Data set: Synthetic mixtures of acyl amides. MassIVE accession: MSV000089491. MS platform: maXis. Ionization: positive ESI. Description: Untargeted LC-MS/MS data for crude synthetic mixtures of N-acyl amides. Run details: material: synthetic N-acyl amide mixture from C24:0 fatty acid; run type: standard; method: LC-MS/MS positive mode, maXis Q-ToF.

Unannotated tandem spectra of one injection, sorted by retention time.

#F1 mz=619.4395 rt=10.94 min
123.042 = 3,
193.083 = 2,
197.082 = 2,
209.077 = 3,
237.109 = 3,
251.125 = 2,
313.163 = 2,
560.400 = 3,
617.435 = 3,
619.439 = 100

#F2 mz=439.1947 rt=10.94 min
121.060 = 43,
123.040 = 100,
179.066 = 48,
193.083 = 57,
209.080 = 91,
221.112 = 47,
223.094 = 47,
237.109 = 59,
267.117 = 59,
437.219 = 75

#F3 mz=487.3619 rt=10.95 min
94.066 = 1,
121.064 = 28,
122.067 = 2,
123.042 = 3,
138.090 = 6,
181.083 = 1,
209.079 = 2,
305.157 = 2,
485.349 = 2,
487.361 = 100

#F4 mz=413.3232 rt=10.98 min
123.041 = 6,
181.085 = 4,
183.063 = 3,
193.084 = 3,
209.079 = 7,
210.082 = 3,
221.114 = 3,
223.091 = 3,
411.171 = 3,
413.324 = 100

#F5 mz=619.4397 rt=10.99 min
123.042 = 5,
137.056 = 3,
179.068 = 2,
251.123 = 2,
540.015 = 3,
560.411 = 2,
616.535 = 2,
617.445 = 2,
617.541 = 2,
619.439 = 100

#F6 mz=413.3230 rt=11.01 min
123.041 = 7,
179.069 = 5,
183.062 = 3,
197.076 = 3,
209.077 = 7,
211.095 = 3,
223.095 = 4,
283.118 = 3,
411.199 = 3,
413.324 = 100

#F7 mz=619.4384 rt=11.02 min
123.041 = 3,
181.083 = 3,
209.076 = 2,
237.109 = 3,
253.103 = 3,
329.161 = 3,
540.005 = 2,
617.367 = 3,
617.426 = 3,
619.439 = 100

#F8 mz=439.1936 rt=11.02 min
123.040 = 100,
179.067 = 52,
181.084 = 40,
193.082 = 50,
195.100 = 35,
209.077 = 81,
237.111 = 46,
249.109 = 28,
437.212 = 63,
437.241 = 41

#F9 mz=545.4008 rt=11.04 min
123.039 = 3,
181.083 = 3,
193.082 = 2,
197.078 = 2,
209.074 = 3,
283.114 = 2,
311.151 = 2,
543.398 = 4,
543.448 = 4,
545.402 = 100

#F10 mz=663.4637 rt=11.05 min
123.042 = 4,
181.087 = 3,
209.078 = 3,
221.110 = 3,
307.149 = 2,
323.140 = 2,
661.324 = 4,
661.451 = 3,
661.502 = 3,
663.465 = 100

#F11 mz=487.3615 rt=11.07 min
121.064 = 11,
122.068 = 1,
123.041 = 1,
138.090 = 2,
181.088 = 2,
197.077 = 2,
237.112 = 2,
484.420 = 1,
485.310 = 2,
487.360 = 100

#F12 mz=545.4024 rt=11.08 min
123.040 = 6,
137.057 = 3,
181.082 = 3,
197.078 = 2,
209.078 = 2,
235.129 = 3,
295.150 = 2,
543.395 = 3,
543.434 = 3,
545.403 = 100

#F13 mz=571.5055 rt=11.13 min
123.041 = 18,
181.083 = 15,
193.081 = 9,
195.101 = 7,
197.080 = 12,
211.093 = 7,
237.110 = 10,
267.122 = 7,
569.486 = 8,
571.505 = 100

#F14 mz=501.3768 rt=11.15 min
123.041 = 3,
177.089 = 2,
179.066 = 2,
181.084 = 5,
195.100 = 2,
209.079 = 2,
237.109 = 3,
279.156 = 2,
499.387 = 2,
501.377 = 100

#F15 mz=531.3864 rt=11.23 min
123.042 = 2,
137.057 = 1,
161.078 = 1,
193.081 = 1,
209.076 = 2,
211.093 = 1,
237.110 = 2,
529.369 = 1,
529.430 = 1,
531.386 = 100

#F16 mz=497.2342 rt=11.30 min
121.062 = 49,
123.041 = 100,
137.058 = 40,
181.083 = 88,
195.097 = 57,
197.080 = 37,
237.110 = 40,
251.092 = 40,
295.152 = 50,
495.254 = 42

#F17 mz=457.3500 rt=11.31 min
123.041 = 7,
137.056 = 3,
181.081 = 2,
193.085 = 3,
195.098 = 2,
197.078 = 3,
251.122 = 2,
267.118 = 3,
455.337 = 2,
457.349 = 100

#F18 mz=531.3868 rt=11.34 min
123.042 = 2,
137.056 = 2,
181.081 = 1,
197.081 = 2,
209.078 = 2,
255.117 = 1,
529.343 = 1,
529.414 = 1,
529.470 = 1,
531.387 = 100

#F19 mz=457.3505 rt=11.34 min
123.042 = 6,
137.054 = 3,
179.067 = 3,
181.083 = 6,
193.083 = 4,
197.075 = 3,
209.080 = 3,
267.123 = 3,
455.263 = 3,
457.349 = 100

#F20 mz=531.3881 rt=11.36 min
123.040 = 2,
124.045 = 1,
137.057 = 1,
181.085 = 2,
193.085 = 2,
197.079 = 1,
529.355 = 1,
529.427 = 1,
529.453 = 2,
531.386 = 100

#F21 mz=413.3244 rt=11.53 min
123.043 = 9,
137.056 = 3,
181.085 = 4,
197.079 = 3,
209.080 = 5,
211.100 = 3,
223.095 = 7,
255.121 = 4,
411.195 = 3,
413.325 = 100

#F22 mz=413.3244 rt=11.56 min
123.038 = 8,
137.058 = 4,
181.083 = 3,
209.078 = 5,
221.113 = 4,
223.095 = 4,
253.145 = 2,
255.118 = 3,
267.124 = 2,
413.323 = 100

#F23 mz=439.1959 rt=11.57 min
121.062 = 60,
123.040 = 100,
165.052 = 34,
177.086 = 34,
181.081 = 50,
193.083 = 53,
209.076 = 71,
237.110 = 44,
251.126 = 50,
437.237 = 66

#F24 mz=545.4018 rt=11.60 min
123.041 = 5,
137.056 = 2,
175.034 = 2,
195.096 = 2,
197.076 = 2,
209.075 = 2,
211.095 = 2,
543.392 = 4,
543.442 = 2,
545.402 = 100

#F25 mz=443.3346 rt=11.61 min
123.042 = 5,
137.057 = 2,
139.073 = 1,
181.084 = 2,
197.076 = 2,
235.133 = 1,
237.108 = 2,
239.088 = 1,
441.319 = 2,
443.335 = 100

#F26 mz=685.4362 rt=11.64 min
123.042 = 4,
137.056 = 2,
181.086 = 2,
209.079 = 2,
237.111 = 2,
341.155 = 2,
619.445 = 2,
627.564 = 2,
683.626 = 2,
685.437 = 100

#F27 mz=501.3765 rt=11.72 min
123.043 = 4,
137.056 = 2,
179.064 = 2,
181.083 = 3,
193.084 = 2,
197.082 = 3,
255.120 = 2,
499.259 = 2,
499.353 = 2,
501.375 = 100

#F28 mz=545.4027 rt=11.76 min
123.041 = 4,
181.081 = 4,
205.044 = 2,
207.098 = 1,
209.081 = 1,
295.147 = 2,
543.280 = 2,
543.410 = 3,
543.517 = 3,
545.402 = 100

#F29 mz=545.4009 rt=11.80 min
123.041 = 4,
137.057 = 2,
181.082 = 2,
197.079 = 1,
209.078 = 3,
237.110 = 3,
267.124 = 2,
543.375 = 2,
543.444 = 3,
545.402 = 100

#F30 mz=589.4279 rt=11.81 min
123.041 = 3,
137.055 = 3,
181.082 = 2,
195.100 = 4,
237.108 = 3,
255.121 = 4,
587.328 = 3,
587.389 = 3,
587.430 = 3,
589.427 = 100
